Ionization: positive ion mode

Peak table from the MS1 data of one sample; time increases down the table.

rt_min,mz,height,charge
0.08,158.004,1.1e1,-
0.08,101.098,3.0e0,-
0.08,172.004,2.0e0,-
0.08,145.934,1.9e1,-
0.09,140.961,7.4e0,-
0.10,111.976,5.4e0,-
0.10,176.978,2.0e0,-
0.11,142.965,1.3e1,-
0.13,408.784,6.1e0,-
0.15,275.879,3.0e0,-
0.17,138.978,3.0e0,-
0.19,128.032,4.1e0,-
0.19,186.957,2.7e1,-
0.19,111.021,6.1e0,-
0.20,156.967,8.1e0,-
0.20,179.071,4.1e0,-
0.22,140.958,6.1e0,-
0.22,118.948,6.1e0,-
0.23,112.958,1.5e1,-
0.23,258.909,5.8e0,-
0.26,139.969,1.4e1,-
0.26,184.985,9.3e0,-
0.28,135.941,1.1e1,-
0.29,149.949,6.2e0,-
0.30,117.937,1.7e1,-
0.30,112.955,1.0e1,-
0.30,131.971,7.1e0,-
0.30,126.955,5.1e0,-
0.30,156.959,4.1e0,-
0.30,408.794,3.0e0,-
0.31,129.957,4.1e0,-
0.32,133.944,2.0e0,-
0.35,143.958,1.6e1,-
0.35,139.961,9.1e0,-
0.36,160.971,4.1e0,-
0.36,117.934,1.8e1,-
0.36,102.090,8.1e0,-
0.37,159.964,1.1e1,-
0.38,146.935,4.4e0,-
0.38,144.958,3.0e0,-
0.39,186.965,2.7e1,-
0.39,129.964,3.0e0,-
0.39,185.991,3.0e0,-
0.40,128.954,3.7e1,-
0.40,241.886,1.1e1,-
0.41,107.955,8.1e0,-
0.42,111.026,6.1e0,-
0.44,208.941,8.1e0,-
0.44,100.507,5.1e0,-
0.45,118.938,6.1e0,-
0.46,130.968,3.6e1,-
0.46,101.970,4.1e0,-
0.52,145.952,1.3e1,-
0.52,135.945,9.1e0,-
0.52,156.964,5.1e0,-
0.53,142.966,1.1e1,-
0.53,253.852,5.1e0,-
0.53,149.020,2.0e0,-
0.55,158.000,9.1e0,-
0.56,102.019,4.1e0,-
0.57,149.955,7.1e0,-
0.57,114.967,1.2e1,-
0.57,141.005,4.1e0,-
0.58,139.969,1.9e1,-
0.58,102.094,7.9e0,-
0.60,130.971,2.9e1,-
0.61,146.936,7.3e0,-
0.63,143.961,1.9e1,-
0.63,115.962,5.1e0,-
0.63,106.995,4.1e0,-
0.63,159.960,9.1e0,-
0.65,101.961,7.1e0,-
0.68,145.935,1.5e1,-
0.68,153.949,8.1e0,-
0.70,215.917,3.6e1,-
0.70,256.941,3.5e1,-
0.70,497.906,3.2e1,-
0.71,556.864,3.3e1,-
0.71,133.000,2.8e1,-
0.71,263.936,2.7e1,-
0.71,110.266,2.4e1,-
0.71,482.858,2.0e1,-
0.71,446.828,2.0e1,-
0.71,842.812,1.5e1,-
0.72,452.898,3.6e1,-
0.72,451.903,2.8e1,-
0.72,110.311,1.3e1,-
0.72,127.022,1.1e1,-
0.73,297.944,3.0e1,-
0.73,327.901,3.0e1,-
0.73,153.037,2.1e1,-
0.73,105.006,1.9e1,-
0.73,113.966,1.6e1,-
0.74,151.954,1.7e1,-
0.83,544.722,2.3e1,-
0.85,120.069,3.1e1,-
0.85,131.055,2.8e1,-
0.86,109.031,1.0e1,-
0.88,127.038,3.0e1,-
0.90,457.111,2.8e1,-
0.93,1066.333,3.3e1,-
0.93,134.049,3.3e1,-
0.95,204.090,2.8e1,-
0.95,115.039,1.9e1,-
0.96,364.072,3.1e1,-
0.96,264.027,2.8e1,-
0.96,631.161,2.1e1,-
0.96,354.110,3.5e1,-
0.96,385.105,2.6e1,-
0.96,673.183,2.6e1,-
0.97,777.145,1.4e1,-
0.98,486.062,2.0e1,-
0.98,189.038,1.2e1,-
0.99,248.041,1.3e1,-
1.01,203.054,1.3e1,-
1.03,130.051,2.8e1,-
1.04,169.981,4.1e0,-
1.06,113.963,1.4e1,-
1.07,115.038,1.2e1,-
1.07,564.945,3.0e0,-
1.09,148.065,3.0e1,-
1.09,285.915,7.1e0,-
1.09,101.023,5.9e0,-
1.10,382.088,3.6e1,-
1.10,366.105,1.8e1,-
1.10,130.967,9.3e0,-
1.10,143.037,8.1e0,-
1.10,394.982,8.1e0,-
1.11,215.017,1.7e1,-
1.11,265.019,1.5e1,-
1.11,202.963,9.1e0,-
1.12,185.007,2.0e1,-
1.12,139.035,1.8e1,-
1.12,120.075,6.1e0,-
1.12,393.993,1.7e1,-
1.12,248.050,9.1e0,-
1.13,335.974,8.1e0,-
1.13,101.036,5.1e0,-
1.14,148.059,2.7e1,-
1.14,184.071,1.1e1,-
1.17,157.015,1.8e1,-
1.18,486.035,7.5e0,-
1.18,131.926,3.0e0,-
1.18,247.928,4.9e0,-
1.20,102.091,6.6e0,-
1.21,129.021,9.1e0,-
1.21,138.061,7.1e0,-
1.22,110.010,4.1e0,-
1.23,127.037,1.2e1,-
1.23,514.112,9.1e0,-
1.23,163.935,3.0e0,-
1.23,495.010,1.3e1,-
1.23,116.075,4.1e0,-
1.23,107.952,3.0e0,-
1.24,143.964,1.9e1,-
1.24,397.050,1.1e1,-
1.24,128.032,6.8e0,-
1.24,173.984,3.0e0,-
1.25,128.952,2.0e1,-
1.25,174.085,7.1e0,-
1.25,299.928,3.0e0,-
1.26,158.961,3.2e1,-
1.26,128.955,2.7e1,-
1.26,130.968,1.5e1,-
1.26,217.949,4.1e0,-
1.27,101.024,1.3e1,-
1.27,143.960,1.1e1,-
1.28,113.964,2.1e1,-
1.28,130.047,1.4e1,-
1.29,115.041,1.2e1,-
1.29,383.079,1.3e1,-
1.29,129.028,5.1e0,-
1.29,158.021,5.1e0,-
1.30,157.013,1.6e1,-
1.30,233.116,8.1e0,-
1.30,204.098,5.1e0,-
1.31,365.104,2.3e1,-
1.31,259.963,1.5e1,-
1.31,241.979,8.8e0,-
1.33,148.061,1.4e1,-
1.33,428.048,5.1e0,-
1.34,145.053,5.1e0,-
1.34,327.010,3.0e0,-
1.35,141.018,1.7e1,-
1.35,128.960,1.7e1,-
1.35,245.000,7.1e0,-
1.35,333.978,5.1e0,-
1.35,349.994,5.1e0,-
1.36,322.091,2.4e1,-
1.36,111.019,8.1e0,-
1.36,139.035,4.1e0,-
1.37,222.051,6.2e0,-
1.37,185.944,5.1e0,-
1.37,659.944,2.0e0,-
1.38,275.994,1.3e1,-
1.38,115.038,1.2e1,-
1.38,128.033,5.1e0,-
1.38,289.974,4.1e0,-
1.39,322.595,4.1e0,-
1.40,203.050,9.1e0,-
